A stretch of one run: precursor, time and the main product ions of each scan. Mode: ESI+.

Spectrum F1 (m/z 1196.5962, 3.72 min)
[
142.0609|1
215.1019|1
230.0580|1
308.1439|2
327.1443|1
352.1782|2
353.1845|1
436.2397|2
437.2477|2
537.2946|1
602.3165|1
603.3270|2
605.3200|1
606.7753|1
642.3065|2
760.3972|2
937.9508|1
993.4810|2
995.4930|1
1009.4736|1
1011.4819|12
1012.4982|6
1013.5117|2
1079.5212|3
1080.5203|2
1081.5394|2
1097.5442|1
1178.5808|14
1179.5929|12
1180.5793|5
1194.5858|8
1196.5977|100
]

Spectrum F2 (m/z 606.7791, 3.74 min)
[
140.0822|22
150.0686|87
151.0710|18
166.0638|11
168.0813|11
187.0939|14
208.0775|10
293.1117|11
308.1170|62
309.1198|11
353.1427|13
358.1282|9
367.1410|24
420.1757|9
434.1806|8
446.1724|9
446.6827|11
455.6754|37
456.1855|42
459.6940|16
464.6915|27
505.2164|93
505.7175|47
506.2200|18
513.2126|23
513.7222|9
514.2204|100
514.7214|49
515.2244|21
516.7300|10
541.2100|35
548.2443|28
597.7775|42
598.2738|33
600.7793|15
606.7780|63
]

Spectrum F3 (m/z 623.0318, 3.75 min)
[
289.9311|4
331.9440|7
351.9510|6
393.9632|16
413.9707|10
415.9662|12
455.9832|17
457.9780|4
475.9892|16
477.9846|34
540.0035|83
541.0076|10
558.0151|24
559.0175|4
623.0318|100
]

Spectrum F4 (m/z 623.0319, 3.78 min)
[
289.9305|5
290.9160|4
291.9275|5
329.9473|4
331.9434|12
351.9508|7
393.9630|20
413.9717|11
415.9666|12
455.9836|17
457.9771|5
475.9898|17
477.9855|32
540.0035|88
541.0078|10
558.0152|27
623.0319|100
]

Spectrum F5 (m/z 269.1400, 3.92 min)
[
91.0243|9
107.0581|8
115.0289|11
117.0430|27
128.0358|25
129.0452|26
130.0512|14
131.0618|13
141.0469|44
142.0502|11
143.0615|17
145.0781|10
152.0382|25
153.0456|31
154.0542|11
155.0635|18
156.0715|10
157.0816|7
165.0492|60
166.0554|35
167.0641|100
168.0710|14
169.0430|6
169.0869|7
178.0576|15
179.0647|40
180.0735|19
181.0811|49
182.0857|11
192.0740|6
194.0913|12
195.0959|13
203.0656|7
207.0983|12
209.1135|29
210.1179|8
]

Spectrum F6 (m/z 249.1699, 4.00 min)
[
69.0377|5
77.0079|9
79.0234|55
80.0276|6
81.0398|16
91.0251|83
93.0410|100
95.0217|8
95.0569|18
105.0173|8
105.0423|62
107.0573|27
109.0378|5
117.0452|11
119.0593|29
120.0641|4
121.0757|13
128.0361|12
129.0441|12
131.0596|16
133.0764|35
134.0790|7
135.0917|20
142.0538|4
143.0641|5
145.0779|15
147.0945|24
148.0991|7
149.0766|6
149.1076|5
157.0776|7
161.0768|5
161.1101|11
189.1095|4
203.1261|4
249.1706|7
]

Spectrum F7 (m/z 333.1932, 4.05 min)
[
79.0255|4
81.0383|3
91.0247|5
105.0428|9
106.0463|2
107.0509|3
109.0742|4
117.0446|5
119.0590|3
121.0769|2
129.0426|4
133.0761|8
137.0716|2
143.0619|9
159.0936|4
161.0736|3
165.1082|2
167.0647|3
169.0801|3
173.0740|2
173.1084|3
174.1137|3
177.0748|3
181.0824|3
183.1006|2
197.0806|3
203.0388|2
205.0837|3
231.0735|2
233.0381|3
239.1621|2
251.1099|4
275.1888|2
289.9884|2
331.1772|18
333.1925|100
]

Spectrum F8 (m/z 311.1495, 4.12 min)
[
79.0252|19
81.0400|43
91.0248|59
93.0416|52
95.0577|27
97.0361|14
105.0416|62
107.0591|38
109.0762|33
117.0447|11
119.0584|36
121.0754|27
123.0902|17
131.0603|47
133.0770|100
135.0923|15
137.0734|11
143.0615|12
145.0780|32
147.0937|52
149.0732|17
149.1089|12
157.0788|12
159.0944|27
161.1087|21
173.1117|16
175.0905|19
183.0971|14
253.0958|12
269.0923|16
271.1092|12
275.1864|50
287.0987|13
293.1363|19
309.1277|12
311.1479|24
]

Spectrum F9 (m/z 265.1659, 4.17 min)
[
79.0233|33
81.0394|35
91.0253|42
93.0409|36
95.0200|14
95.0576|18
105.0038|10
105.0427|31
107.0207|42
107.0613|15
109.0381|12
111.0525|10
115.0267|13
117.0436|26
118.0453|11
119.0591|14
121.0379|11
123.0542|58
128.0371|8
129.0424|7
131.0616|29
133.0416|7
133.0761|29
135.0562|53
137.0730|13
143.0615|21
144.0709|9
145.0415|17
147.0571|8
149.0723|100
155.0648|8
157.0770|8
159.0961|21
161.0739|26
166.0598|8
177.1052|39
]

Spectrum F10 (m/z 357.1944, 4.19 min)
[
95.0546|5
119.0600|10
120.0637|6
152.0957|5
159.0975|6
164.9774|6
209.0566|5
217.0388|5
243.0808|6
253.0684|6
255.0813|6
305.1305|7
310.2262|5
337.1681|5
355.1760|14
357.1953|100
]

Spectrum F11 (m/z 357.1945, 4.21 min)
[
79.0222|6
105.0424|5
119.0639|6
137.0316|7
162.8982|14
164.0922|5
167.0508|8
186.9037|7
257.1003|6
293.9309|5
355.1821|18
357.1943|100
]

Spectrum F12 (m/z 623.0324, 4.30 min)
[
269.9237|3
289.9306|5
331.9443|11
351.9502|8
353.9463|4
393.9634|16
413.9705|10
415.9661|10
455.9818|14
457.9800|6
475.9904|18
477.9854|33
478.9815|4
540.0035|81
541.0065|9
558.0150|28
559.0170|4
623.0322|100
]

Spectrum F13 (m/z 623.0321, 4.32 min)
[
125.9657|4
269.9237|4
289.9300|6
291.9259|3
331.9436|10
351.9510|7
353.9479|4
393.9633|19
395.9594|4
413.9717|12
415.9659|10
455.9838|14
457.9809|4
475.9884|18
477.9850|32
540.0042|82
541.0074|8
558.0153|26
623.0324|100
]

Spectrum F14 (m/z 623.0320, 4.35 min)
[
289.9302|4
290.9153|4
329.9484|4
331.9442|11
333.9393|4
351.9503|6
353.9467|4
373.9559|4
393.9629|19
395.9621|4
413.9710|12
415.9664|12
416.9524|4
455.9840|18
457.9790|5
475.9903|19
477.9859|35
478.9824|4
540.0046|81
541.0077|9
558.0154|28
623.0318|100
]

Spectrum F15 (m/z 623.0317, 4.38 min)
[
289.9297|6
331.9424|10
351.9509|7
373.9568|4
393.9641|15
413.9706|9
415.9648|12
455.9825|14
457.9803|5
475.9884|17
477.9849|31
540.0038|82
541.0060|9
558.0146|26
623.0316|100
]

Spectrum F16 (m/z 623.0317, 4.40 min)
[
289.9307|7
331.9427|9
351.9526|8
353.9480|4
373.9567|4
393.9644|17
395.9594|4
413.9702|10
415.9657|14
455.9822|16
457.9765|5
475.9897|17
477.9857|31
540.0037|83
541.0063|8
558.0156|28
623.0320|100
]

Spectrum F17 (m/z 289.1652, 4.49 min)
[
81.0033|49
91.0238|61
105.0419|82
107.0254|43
107.0585|94
117.0448|47
119.0614|49
123.0890|41
130.9772|68
131.0611|62
133.0363|48
145.0754|52
147.0571|59
149.0735|53
159.0952|47
168.9231|46
185.1103|47
188.1013|47
191.0298|70
211.0486|65
223.1185|96
230.9146|53
247.1022|46
289.1685|100
]

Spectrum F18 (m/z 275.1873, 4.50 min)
[
67.0219|6
79.0239|3
81.0389|18
91.0248|15
93.0397|5
95.0570|4
105.0420|12
107.0210|4
109.0369|18
111.0157|5
117.0431|7
119.0583|14
121.0763|3
125.0342|5
131.0616|10
133.0748|5
135.0548|5
137.0353|100
145.0769|8
147.0940|13
151.0515|4
157.0777|5
158.9096|4
161.0732|4
161.1093|6
163.0914|4
170.9361|3
176.9185|4
224.9238|6
275.1886|3
]

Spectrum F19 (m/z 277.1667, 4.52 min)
[
81.0399|18
82.0434|5
91.0275|4
93.0387|4
95.0583|5
105.0426|12
107.0579|10
109.0360|12
109.0733|3
111.0157|3
119.0576|3
125.0371|5
131.0619|3
133.0753|6
134.0845|4
135.0901|6
137.0352|100
138.0387|10
143.0604|4
145.0790|4
147.0959|3
161.0745|9
161.1114|3
165.0654|3
175.0856|3
201.0213|3
203.1613|5
230.9404|8
]

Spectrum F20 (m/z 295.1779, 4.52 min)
[
81.0375|10
91.0263|5
109.0385|6
109.0758|5
115.9745|4
117.9732|7
119.0602|6
121.0768|5
137.0354|100
138.0369|10
147.0575|7
147.0947|5
158.9075|7
158.9379|4
163.0909|8
171.0931|4
175.0904|10
185.1128|6
203.1597|6
214.9032|5
231.1511|4
232.9099|5
265.0005|5
265.1168|9
266.9815|3
]

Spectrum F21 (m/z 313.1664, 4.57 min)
[
84.9297|4
105.0428|4
107.0592|10
109.0382|5
119.0633|4
136.9474|4
142.0559|3
150.9506|4
157.0814|4
171.0970|4
198.0805|4
207.0132|39
208.0128|5
209.0007|4
211.0883|3
211.1293|3
214.8951|5
223.0468|32
225.0263|100
226.0284|12
227.0073|15
238.9113|4
245.0968|4
247.0691|3
247.1050|5
265.0076|8
281.0361|11
283.0158|7
299.0475|18
]

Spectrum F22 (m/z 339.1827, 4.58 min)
[
105.0436|6
121.0760|6
125.0722|5
162.8995|6
165.0730|4
188.8972|7
206.9086|5
211.0826|10
230.1057|4
247.1059|12
265.1186|8
280.9310|4
319.2144|19
320.2186|7
337.0605|6
337.2283|100
]

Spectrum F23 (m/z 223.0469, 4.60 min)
[
91.0306|9
134.9383|9
169.0177|15
176.9597|12
180.9457|10
190.9816|80
191.9787|16
192.9846|12
196.9668|9
199.0112|9
207.0143|100
208.9931|85
209.9978|15
210.9905|9
]

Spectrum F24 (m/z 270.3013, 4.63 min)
[
84.9298|1
95.0215|1
100.0856|1
102.0993|3
130.9784|2
140.8949|1
160.8984|1
184.1863|3
186.2018|26
187.2054|3
254.2282|1
270.3019|100
]

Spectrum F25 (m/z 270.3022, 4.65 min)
[
102.1003|3
130.9764|2
184.1856|2
186.2018|37
187.2051|3
270.3019|100
]

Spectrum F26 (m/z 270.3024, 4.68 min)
[
85.0710|2
102.0995|2
144.9042|1
184.1852|4
186.2032|32
187.2045|5
270.3024|100
]

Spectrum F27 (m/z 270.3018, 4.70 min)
[
84.9294|1
85.0709|1
102.0990|4
132.9038|1
160.9046|1
162.8971|2
184.1857|4
186.2023|30
187.2043|5
204.8555|1
226.2334|1
270.3013|100
]

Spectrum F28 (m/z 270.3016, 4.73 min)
[
102.0991|2
114.8918|1
131.0595|1
132.9053|3
133.9478|2
140.8948|2
184.1870|4
186.2016|32
187.2050|3
226.2330|2
270.3021|100
]

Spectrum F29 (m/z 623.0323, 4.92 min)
[
125.9668|3
269.9232|4
287.9355|3
289.9320|5
290.9146|4
291.9270|3
331.9434|10
333.9387|4
351.9503|6
353.9468|4
393.9642|22
395.9610|4
413.9702|11
415.9649|12
455.9824|18
457.9761|6
475.9893|18
477.9846|33
478.9851|4
540.0035|81
541.0055|8
558.0149|27
623.0324|100
]

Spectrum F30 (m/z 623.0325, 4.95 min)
[
269.9240|4
289.9319|6
290.9141|5
291.9266|4
331.9434|10
351.9504|8
353.9462|4
373.9586|4
393.9637|19
413.9704|12
415.9674|12
455.9846|16
457.9785|4
475.9915|19
477.9851|33
540.0040|80
541.0063|9
558.0154|29
623.0326|100
]

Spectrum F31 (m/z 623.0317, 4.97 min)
[
269.9253|4
289.9312|6
331.9443|12
351.9493|7
373.9551|4
393.9628|17
413.9698|12
415.9651|12
455.9825|15
457.9778|7
475.9897|19
477.9847|32
478.9849|4
540.0038|81
541.0064|9
558.0150|26
623.0320|100
]

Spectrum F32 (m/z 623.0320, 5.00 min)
[
269.9225|4
289.9303|5
331.9446|11
351.9499|6
353.9469|4
373.9550|4
393.9635|19
413.9696|12
415.9666|10
455.9821|15
457.9788|6
475.9889|17
477.9847|35
478.9827|4
540.0035|81
541.0065|10
558.0148|26
623.0312|100
]

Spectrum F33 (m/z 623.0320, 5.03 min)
[
289.9306|5
331.9431|8
351.9512|6
393.9641|15
413.9694|11
415.9651|10
455.9830|14
457.9783|5
475.9893|17
477.9849|31
478.9836|4
540.0036|74
541.0063|9
558.0153|25
623.0319|100
]

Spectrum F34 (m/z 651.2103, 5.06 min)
[
459.1822|5
461.1944|6
475.2063|13
492.2042|6
500.1867|6
501.1865|12
503.2058|7
504.2086|29
505.1784|6
505.2195|13
506.1819|5
521.1714|6
523.1926|8
529.1830|11
530.1958|12
531.2004|13
532.1774|7
535.1948|24
536.1999|20
547.1961|10
548.2002|11
549.1769|22
551.2579|7
553.2038|8
564.1999|100
565.2045|31
566.2070|12
567.2157|7
568.2324|25
569.2294|6
591.1818|10
607.2095|7
608.2275|5
609.2445|5
636.1732|6
651.2098|98
]

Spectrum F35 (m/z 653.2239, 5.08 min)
[
488.1781|4
489.1877|5
491.2030|4
493.2194|5
502.1948|4
503.2013|5
504.2087|9
505.2223|10
506.2326|24
507.2242|4
508.2323|4
522.2195|12
523.1965|4
523.2269|4
531.2003|18
532.2040|11
533.2259|6
534.1927|4
535.1948|5
537.2125|22
538.2177|10
547.1979|6
548.1953|7
549.2101|22
550.2141|8
551.1888|21
552.1898|8
564.2008|17
566.2122|87
567.2178|37
568.2273|11
593.2101|5
609.2295|4
638.1938|4
651.2094|15
653.2248|100
]

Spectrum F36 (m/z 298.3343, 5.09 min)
[
83.0541|5
107.0596|7
131.0603|7
148.9882|6
158.9071|7
159.0945|8
161.0719|5
163.0905|9
173.0740|5
176.9171|5
178.8713|5
186.2018|58
186.9024|5
187.2052|6
211.0955|9
254.2673|8
296.2837|9
298.3354|100
]

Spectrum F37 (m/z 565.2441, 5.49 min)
[
366.8798|5
463.1740|5
463.2133|10
493.2486|7
494.7882|5
521.2172|9
537.2385|12
550.2256|6
563.2294|8
565.2416|100
]

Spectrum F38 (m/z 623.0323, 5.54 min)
[
269.9222|4
287.9355|5
289.9307|5
290.9142|4
329.9503|4
331.9448|9
351.9509|7
353.9469|4
373.9558|4
393.9639|18
395.9615|5
413.9705|10
415.9651|12
455.9824|19
457.9783|6
475.9894|17
477.9857|32
540.0034|87
541.0062|9
558.0146|27
623.0314|100
]

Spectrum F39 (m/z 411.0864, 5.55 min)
[
188.8994|5
255.1264|4
296.1157|5
299.1796|4
341.2317|4
411.0864|100
]

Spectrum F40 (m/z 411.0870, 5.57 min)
[
178.8697|2
188.9006|3
232.9122|2
302.0443|2
372.9724|2
411.0870|100
]

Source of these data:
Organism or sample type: Cyanobacteria
MS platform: maXis
Study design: Cyanobacteria crude extracts and solid-phase extraction (SPE) fractions were analysed by LC-MS/MS for molecular networking. The runs include extracts, fractions, pooled QC and methanol blanks, with no designed comparison between conditions.
Preparation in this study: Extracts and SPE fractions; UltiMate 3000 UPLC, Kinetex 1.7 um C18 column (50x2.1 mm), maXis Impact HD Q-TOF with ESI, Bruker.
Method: C18 reversed phase, ESI, maXis Q-TOF
Dataset: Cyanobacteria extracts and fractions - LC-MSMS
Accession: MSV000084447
